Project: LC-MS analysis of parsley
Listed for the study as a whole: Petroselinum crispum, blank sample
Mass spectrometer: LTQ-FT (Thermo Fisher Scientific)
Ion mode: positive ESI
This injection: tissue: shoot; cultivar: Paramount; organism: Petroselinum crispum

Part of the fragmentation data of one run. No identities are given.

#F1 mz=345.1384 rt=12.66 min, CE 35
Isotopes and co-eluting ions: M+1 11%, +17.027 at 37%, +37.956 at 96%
146.9596=135
164.9567=140
182.9513=999
195.9679=20
275.2535=35
301.2521=61
327.2693=56

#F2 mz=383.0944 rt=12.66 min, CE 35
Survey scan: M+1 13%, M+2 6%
202.2175=206
202.9776=59
220.0867=235
220.7905=646
292.1685=999
301.0672=151
321.1844=108
322.9189=87
337.1019=884
347.2241=87
364.0367=129

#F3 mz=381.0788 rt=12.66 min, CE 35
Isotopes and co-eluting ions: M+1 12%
134.1390=78
182.2024=147
210.1884=508
219.0030=179
236.0410=139
256.1104=101
265.1918=862
273.2675=209
276.0659=198
277.0497=698
285.1122=123
290.2371=168
294.0468=86
319.2671=216
321.1492=491
344.3288=56
362.4117=640
363.2503=999

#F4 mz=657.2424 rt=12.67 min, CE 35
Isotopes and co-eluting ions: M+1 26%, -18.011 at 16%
315.1294=696
427.1187=260
461.2258=147
494.9697=999

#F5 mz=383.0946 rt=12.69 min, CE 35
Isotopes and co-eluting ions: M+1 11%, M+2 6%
111.0518=258
201.1028=205
202.9287=655
221.1498=999
271.0569=195
274.1918=139
279.1107=285
284.7134=141
321.1849=331
322.1388=359
337.2490=673
346.1081=249
347.1886=179
365.1053=802

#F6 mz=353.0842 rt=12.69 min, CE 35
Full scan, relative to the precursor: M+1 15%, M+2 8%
122.8316=82
175.0411=101
196.8206=138
212.8816=139
231.8370=102
233.1815=116
262.7959=203
277.3197=176
282.2983=132
291.1087=161
308.0549=81
311.2024=86
334.1497=101
335.1739=999

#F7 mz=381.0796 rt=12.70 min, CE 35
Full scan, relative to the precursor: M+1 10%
183.0794=51
191.2206=137
205.1886=134
219.0567=932
230.7537=87
265.2401=999
275.1967=136
277.2724=297
290.1000=534
291.2640=148
301.2089=45
303.1628=62
320.9670=209
351.1985=81
362.0748=551
363.2146=566
365.1957=159

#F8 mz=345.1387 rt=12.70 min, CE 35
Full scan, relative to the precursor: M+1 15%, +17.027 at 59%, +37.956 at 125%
111.0437=23
147.0440=116
152.8380=36
164.8916=163
173.1475=35
182.9471=999
301.3357=69
327.1551=64

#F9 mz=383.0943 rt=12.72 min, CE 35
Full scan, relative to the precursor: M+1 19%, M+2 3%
172.7954=51
201.0429=99
221.0160=999
275.2424=99
279.3083=139
323.1550=57
337.1339=735
338.9304=184
341.1526=75
347.1452=75
364.3069=290
365.2181=93
365.9323=190

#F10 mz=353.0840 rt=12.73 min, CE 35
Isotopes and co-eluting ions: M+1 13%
199.1868=139
207.1420=110
254.0342=158
272.0677=90
285.0994=403
307.3499=129
310.9710=148
317.3937=106
335.1038=999

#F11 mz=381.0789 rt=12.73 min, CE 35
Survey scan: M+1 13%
108.9045=38
201.2076=42
218.8847=49
234.2827=87
265.1407=838
276.0848=150
277.2225=206
290.3182=124
291.2483=180
303.1673=64
320.0822=102
321.0888=494
336.2944=64
344.9569=64
348.1619=42
353.1082=53
363.0285=999
364.1039=58

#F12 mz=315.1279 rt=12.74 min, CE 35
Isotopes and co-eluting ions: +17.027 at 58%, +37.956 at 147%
152.8041=85
164.8668=76
185.0610=32
189.0204=43
231.0681=39
251.9340=21
261.2957=22
271.2661=152
273.2898=28
286.3156=117
287.1945=48
295.2496=21
296.8990=999
297.8464=35
299.3242=40
300.1834=227
313.1657=22

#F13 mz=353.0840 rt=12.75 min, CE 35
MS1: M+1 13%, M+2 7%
160.8021=270
175.1451=227
180.1354=159
232.0382=240
233.1277=100
260.9570=207
273.2047=142
276.9422=410
280.2974=388
289.0163=381
306.9600=340
308.9409=291
310.0768=217
317.2404=532
323.9279=305
334.1590=999
335.2361=779
337.2736=174

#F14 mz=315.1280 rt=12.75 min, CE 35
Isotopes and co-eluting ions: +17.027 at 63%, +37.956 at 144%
117.0374=49
152.9633=190
164.9348=74
173.0916=29
176.9451=44
188.8976=72
197.0239=25
214.0982=42
216.9454=30
255.2079=48
258.2050=30
269.1860=26
271.1966=133
272.1970=27
286.1741=98
296.9319=999
300.3013=134
301.1755=28

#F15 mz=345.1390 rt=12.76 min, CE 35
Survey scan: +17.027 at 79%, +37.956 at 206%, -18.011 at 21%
146.9754=52
164.9141=82
182.9639=999
217.0290=38
266.9296=29
301.2432=44
327.0016=208
328.1725=25

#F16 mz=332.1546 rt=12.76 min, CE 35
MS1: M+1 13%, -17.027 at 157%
153.0075=721
169.1055=193
169.9904=216
204.1183=38
215.2230=33
254.8146=124
283.7238=45
286.1573=116
287.2336=48
288.2485=35
289.3401=25
294.7247=33
296.8317=108
304.1306=32
310.7019=29
314.2445=456
314.8654=999
322.8487=23

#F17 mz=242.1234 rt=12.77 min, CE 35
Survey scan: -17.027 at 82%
73.0489=168
99.9777=127
121.0695=152
138.0475=90
140.1697=173
141.8218=94
146.1584=102
163.9721=84
179.8676=135
182.1091=76
183.0413=336
196.0663=974
198.1123=175
200.1657=398
206.1441=145
214.1309=627
223.9182=999
224.9609=227

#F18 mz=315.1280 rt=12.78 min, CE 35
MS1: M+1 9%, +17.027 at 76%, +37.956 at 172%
153.0192=113
164.8680=60
173.0848=30
177.0576=41
184.9560=90
186.0813=26
188.8475=25
237.0270=21
254.9529=47
271.0721=85
271.8734=24
273.1427=47
287.1669=39
296.8728=999
300.1154=78

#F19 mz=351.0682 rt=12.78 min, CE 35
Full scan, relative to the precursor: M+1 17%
183.0894=158
208.1914=199
217.0742=198
220.2700=130
220.9640=174
222.1919=122
243.2275=389
260.9449=167
262.9290=183
266.1619=156
290.1146=139
306.8511=397
307.7560=148
315.1924=149
322.1348=199
323.1986=198
332.2289=739
333.1941=999

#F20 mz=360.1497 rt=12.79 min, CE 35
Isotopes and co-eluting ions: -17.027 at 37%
162.8308=78
179.1995=24
288.9814=62
302.0573=24
324.9328=999
343.1213=45

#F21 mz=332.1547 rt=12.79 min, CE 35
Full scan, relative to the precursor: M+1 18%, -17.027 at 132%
109.8596=33
153.0001=530
169.8799=91
204.1033=23
214.9535=20
243.0857=26
252.2718=25
255.0829=68
286.0469=26
296.3021=36
296.9785=111
314.2330=349
314.8838=999

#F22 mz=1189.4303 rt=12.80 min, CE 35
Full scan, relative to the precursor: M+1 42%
660.2284=467
823.7571=999

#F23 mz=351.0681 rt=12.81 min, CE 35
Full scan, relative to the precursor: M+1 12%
109.1011=191
110.9628=171
127.0746=282
130.0918=141
140.0026=200
186.0455=499
187.8937=192
188.9720=416
219.1570=921
225.2404=475
234.2443=140
290.7396=141
291.3529=172
307.1306=271
309.1250=182
323.0400=210
332.2535=999
333.2872=477

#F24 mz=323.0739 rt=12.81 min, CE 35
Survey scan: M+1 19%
125.9734=146
145.8960=145
147.1454=223
159.9933=356
160.9619=158
186.0911=505
193.1356=119
204.0208=999
211.0577=152
218.1402=127
264.1650=180
270.1329=165
277.0915=382
281.2419=285
287.1152=197
295.2505=198
304.2055=790
305.2017=835

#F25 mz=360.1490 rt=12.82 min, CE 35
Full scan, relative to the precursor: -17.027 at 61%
145.1010=27
180.1092=35
229.0903=20
244.0363=22
268.2589=32
303.7616=25
306.9447=28
316.1771=21
324.8117=999
342.3510=303
343.1083=72

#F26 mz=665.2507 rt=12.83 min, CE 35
322.9713=167
324.9019=232
333.2157=23
337.0492=23
412.9624=24
439.1859=20
485.0367=63
502.3820=31
502.9916=999
529.2794=32
532.0269=32
575.2840=26
647.1492=126

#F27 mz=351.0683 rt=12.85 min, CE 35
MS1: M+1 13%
108.9962=160
126.8947=793
145.1082=238
150.9829=134
165.1508=264
185.9593=525
204.2199=186
213.0601=451
219.2316=963
260.0266=999
270.8646=513
275.1356=212
295.1759=401
306.3419=160
321.1468=422
322.2834=290
323.3610=490
333.0699=159

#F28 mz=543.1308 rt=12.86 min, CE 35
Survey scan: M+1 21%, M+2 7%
363.1108=25
381.1634=999

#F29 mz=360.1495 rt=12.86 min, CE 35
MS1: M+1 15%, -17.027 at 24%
162.9108=85
180.0036=29
183.1571=48
198.1535=57
289.0301=143
324.7796=999
342.7158=468

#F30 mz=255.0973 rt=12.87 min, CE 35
122.9582=999

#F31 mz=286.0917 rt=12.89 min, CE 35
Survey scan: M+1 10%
123.9369=999

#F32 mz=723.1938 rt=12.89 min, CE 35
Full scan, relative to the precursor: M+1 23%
379.7228=159
381.1706=999
411.1170=356
440.3878=203
441.2477=650
481.3298=269
485.4884=867
491.5758=664
543.1283=159
561.0694=790
619.0180=204
633.0227=491
662.9182=853
687.2832=447
706.2034=557

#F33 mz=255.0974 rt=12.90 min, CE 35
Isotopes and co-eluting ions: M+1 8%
122.9210=999

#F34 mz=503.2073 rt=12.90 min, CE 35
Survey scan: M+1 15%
161.0535=999
258.8321=44
322.1177=30
322.9906=30
341.1633=45
347.2259=33
367.0632=27

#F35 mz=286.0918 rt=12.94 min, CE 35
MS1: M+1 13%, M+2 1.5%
123.9275=999

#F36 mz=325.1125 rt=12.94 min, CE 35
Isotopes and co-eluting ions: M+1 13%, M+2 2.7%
96.9833=28
126.9151=116
144.9547=208
162.8750=349
199.0443=23
222.8469=25
247.0749=43
252.9243=99
259.0490=111
268.1571=455
269.2067=108
271.0626=362
288.0336=136
288.9733=999
307.0230=112

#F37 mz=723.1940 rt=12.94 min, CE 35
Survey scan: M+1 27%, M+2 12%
224.0409=557
351.2111=445
360.1204=999
362.3252=537
381.2587=202
396.6915=356
398.1188=733
440.8845=512
543.2763=956
561.4080=335

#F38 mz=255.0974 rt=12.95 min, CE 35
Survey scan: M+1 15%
122.9180=999

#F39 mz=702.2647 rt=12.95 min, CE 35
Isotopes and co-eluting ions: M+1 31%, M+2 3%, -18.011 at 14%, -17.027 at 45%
342.1719=265
359.3893=301
526.3214=744
539.7515=612
570.3713=266
683.9237=999

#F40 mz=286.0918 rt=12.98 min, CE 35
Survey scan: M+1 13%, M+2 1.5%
123.9353=999

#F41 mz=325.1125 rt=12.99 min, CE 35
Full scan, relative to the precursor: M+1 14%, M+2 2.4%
96.9839=20
126.9974=112
144.9987=151
162.8678=264
216.9715=24
222.9519=28
246.9833=47
253.0026=92
258.8796=132
268.1263=121
269.1620=28
270.9532=300
288.0923=136
288.8416=999
307.0686=88

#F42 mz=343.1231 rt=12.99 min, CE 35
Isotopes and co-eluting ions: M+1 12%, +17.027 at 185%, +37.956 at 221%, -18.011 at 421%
100.0094=41
129.9552=31
146.1123=44
163.1023=75
165.1729=47
258.8327=58
259.9003=88
261.0852=44
270.9550=81
272.2482=71
288.9621=78
289.9261=159
306.7664=44
311.2383=95
314.3809=600
324.6741=999
325.8528=568
326.6982=68

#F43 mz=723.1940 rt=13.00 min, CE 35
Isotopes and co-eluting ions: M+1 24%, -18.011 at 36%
288.8235=498
324.7748=999
381.3682=90
561.2952=408
705.1842=390

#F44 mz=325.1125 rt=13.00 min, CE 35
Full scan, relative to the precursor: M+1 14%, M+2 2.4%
96.9503=28
126.8885=32
127.9876=43
146.0352=90
163.8410=197
213.1482=32
214.9659=25
229.2685=28
247.9789=51
254.0309=54
259.0764=32
259.7202=213
268.1447=195
269.2091=999
270.2439=224
272.0439=486
290.0168=911
307.9411=63

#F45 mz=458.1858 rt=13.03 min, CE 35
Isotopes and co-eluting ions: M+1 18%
219.1909=960
295.3614=782
399.0812=789
439.3640=999

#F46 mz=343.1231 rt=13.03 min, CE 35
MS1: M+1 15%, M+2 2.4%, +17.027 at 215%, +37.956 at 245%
127.9403=101
132.0661=42
139.9622=69
161.1022=107
203.9796=70
231.1818=65
259.9581=148
272.1358=171
283.1709=42
285.2935=74
290.1028=317
325.1171=234
326.0590=999

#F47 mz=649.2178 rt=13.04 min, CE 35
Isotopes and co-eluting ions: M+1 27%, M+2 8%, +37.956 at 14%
247.1145=71
258.7183=83
270.1652=48
271.1811=48
288.9332=182
324.9310=999
353.0433=83
420.1652=32
432.1564=56
450.9141=85
485.4198=99
486.7177=546
487.3867=133
604.6812=40
612.2433=48

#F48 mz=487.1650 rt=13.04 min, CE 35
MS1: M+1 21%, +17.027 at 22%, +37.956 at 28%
162.9399=54
228.8070=40
271.0092=152
288.2327=62
288.8912=126
307.1502=97
324.9057=999
469.3664=46

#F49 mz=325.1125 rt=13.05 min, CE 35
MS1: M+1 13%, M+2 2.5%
126.9374=54
128.0828=52
144.8788=86
145.9975=59
162.8698=119
163.9493=132
213.1364=36
248.0815=39
253.8904=80
259.0883=31
259.9368=109
268.0942=195
269.1433=620
270.2104=122
271.9720=344
289.1090=233
289.9301=999
308.1021=97

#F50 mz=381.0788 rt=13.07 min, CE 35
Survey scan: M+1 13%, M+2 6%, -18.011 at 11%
200.9713=925
219.0635=999

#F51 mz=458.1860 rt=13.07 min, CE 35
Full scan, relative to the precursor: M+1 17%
134.0059=999
222.9649=788
264.6619=830
295.4693=323

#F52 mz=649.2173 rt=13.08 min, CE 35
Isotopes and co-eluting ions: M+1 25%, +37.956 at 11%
211.0470=31
241.0302=49
253.1545=99
270.9872=95
288.9903=51
306.9754=55
325.0662=999
486.8240=351
595.1492=65
612.8922=55

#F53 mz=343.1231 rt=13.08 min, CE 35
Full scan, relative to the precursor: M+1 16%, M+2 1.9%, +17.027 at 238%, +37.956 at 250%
163.8644=192
200.0836=66
212.0993=102
290.0501=59
308.3533=92
314.3302=999
325.1499=434
325.8412=149
327.8864=125

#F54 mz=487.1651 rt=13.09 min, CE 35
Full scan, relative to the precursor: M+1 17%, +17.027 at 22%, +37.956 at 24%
162.9156=57
168.9464=32
193.0263=68
211.1699=53
228.7451=40
234.7692=93
253.0928=235
259.1040=56
271.0731=228
277.0826=100
324.9048=999
450.9134=84

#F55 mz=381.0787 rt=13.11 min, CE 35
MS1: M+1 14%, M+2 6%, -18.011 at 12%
200.9924=999
219.0211=955

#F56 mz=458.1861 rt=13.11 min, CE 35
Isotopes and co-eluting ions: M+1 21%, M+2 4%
134.0469=843
270.9291=894
278.3453=999
440.8230=648

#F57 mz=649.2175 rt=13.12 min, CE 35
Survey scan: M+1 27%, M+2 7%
192.9528=22
256.9806=50
258.8858=26
270.9856=53
289.0097=162
306.1510=26
324.3077=33
325.0149=999
343.0180=29
450.8305=103
486.7028=290
487.3175=27
577.1540=54
612.3656=150

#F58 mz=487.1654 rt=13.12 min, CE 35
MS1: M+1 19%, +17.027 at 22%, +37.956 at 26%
145.0428=113
257.3199=161
265.1119=161
287.7485=203
289.0947=138
324.9095=999

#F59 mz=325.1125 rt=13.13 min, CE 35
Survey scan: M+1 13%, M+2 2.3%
127.0673=66
144.9340=83
145.9077=65
162.9485=147
163.8061=128
200.0329=27
212.1492=26
248.0855=29
254.0480=68
259.2791=42
259.9030=103
268.1125=97
269.1806=453
270.1367=109
272.0426=371
289.1926=174
289.9673=999
308.1904=110

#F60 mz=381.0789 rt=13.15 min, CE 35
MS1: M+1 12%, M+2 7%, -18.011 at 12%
200.9856=999
218.9435=806
237.0143=27

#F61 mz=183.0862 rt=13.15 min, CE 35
68.9803=33
99.0354=29
111.0146=33
128.9181=115
147.0367=615
164.9885=999

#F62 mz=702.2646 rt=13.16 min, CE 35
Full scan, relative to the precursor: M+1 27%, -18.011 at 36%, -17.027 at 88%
378.1388=289
539.9528=999
683.8618=264

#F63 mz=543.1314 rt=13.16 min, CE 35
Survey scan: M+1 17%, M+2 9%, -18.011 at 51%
363.0901=281
381.1900=999

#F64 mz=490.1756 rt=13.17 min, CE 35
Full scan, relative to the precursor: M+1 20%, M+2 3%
148.0361=999
310.2527=23

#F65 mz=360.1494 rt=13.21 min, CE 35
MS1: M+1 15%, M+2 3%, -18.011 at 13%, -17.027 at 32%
126.9020=22
144.8815=52
180.0889=63
198.0835=43
258.7753=53
276.7900=21
288.2607=64
288.9725=81
306.2869=44
306.9557=104
324.0461=191
324.8468=999
341.3385=56
342.1881=84
342.8180=844

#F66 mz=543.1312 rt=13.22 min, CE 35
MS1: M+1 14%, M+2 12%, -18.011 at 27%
363.0690=260
381.0741=999

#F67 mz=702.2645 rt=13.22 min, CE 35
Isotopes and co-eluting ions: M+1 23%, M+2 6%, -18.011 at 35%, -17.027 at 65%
359.9246=719
376.2178=994
378.1830=999
521.9427=716

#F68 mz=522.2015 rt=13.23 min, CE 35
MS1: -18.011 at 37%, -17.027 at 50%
270.1175=45
288.9924=152
324.9318=999
486.1566=170
487.0388=130
503.9464=271
504.8724=47
507.0139=30
519.9993=20

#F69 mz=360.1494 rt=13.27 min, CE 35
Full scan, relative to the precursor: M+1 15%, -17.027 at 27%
144.9232=30
162.8089=53
180.1005=77
198.0680=60
259.0346=24
277.0368=29
288.8695=164
306.8415=155
324.0277=259
324.8433=999
341.3816=85
342.7714=941

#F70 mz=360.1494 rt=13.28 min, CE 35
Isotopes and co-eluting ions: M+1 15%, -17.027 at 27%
128.9188=461
197.9429=337
198.8468=999
207.8463=791
270.3389=91
297.9865=289
325.0394=334
326.0900=675
344.2979=194

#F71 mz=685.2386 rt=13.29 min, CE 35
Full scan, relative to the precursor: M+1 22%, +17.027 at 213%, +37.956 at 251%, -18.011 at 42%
324.9940=401
342.1276=185
344.1346=184
486.7901=152
487.4852=118
504.0142=219
513.5407=999
666.8127=703

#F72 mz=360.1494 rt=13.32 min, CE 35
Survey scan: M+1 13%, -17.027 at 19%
127.0015=33
144.8870=35
162.9036=49
179.9068=80
198.0433=65
258.7197=38
276.3209=36
277.0887=37
288.9016=156
306.7134=130
324.1250=245
324.9082=948
342.7251=999

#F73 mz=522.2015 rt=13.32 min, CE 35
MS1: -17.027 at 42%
312.2011=932
325.0493=801
367.3171=403
395.3361=999
422.9432=405
476.7216=766
486.4075=951

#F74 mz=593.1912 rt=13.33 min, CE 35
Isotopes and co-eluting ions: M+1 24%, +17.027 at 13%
249.1734=41
284.9296=999
308.8880=87
311.0986=158
328.7921=120
357.2026=35
362.6955=32
386.4095=32
387.1306=52
403.9467=65
404.9451=168
417.0246=58
425.0379=28
440.8328=235
442.7534=201
460.7126=857
522.1747=33
574.8542=107
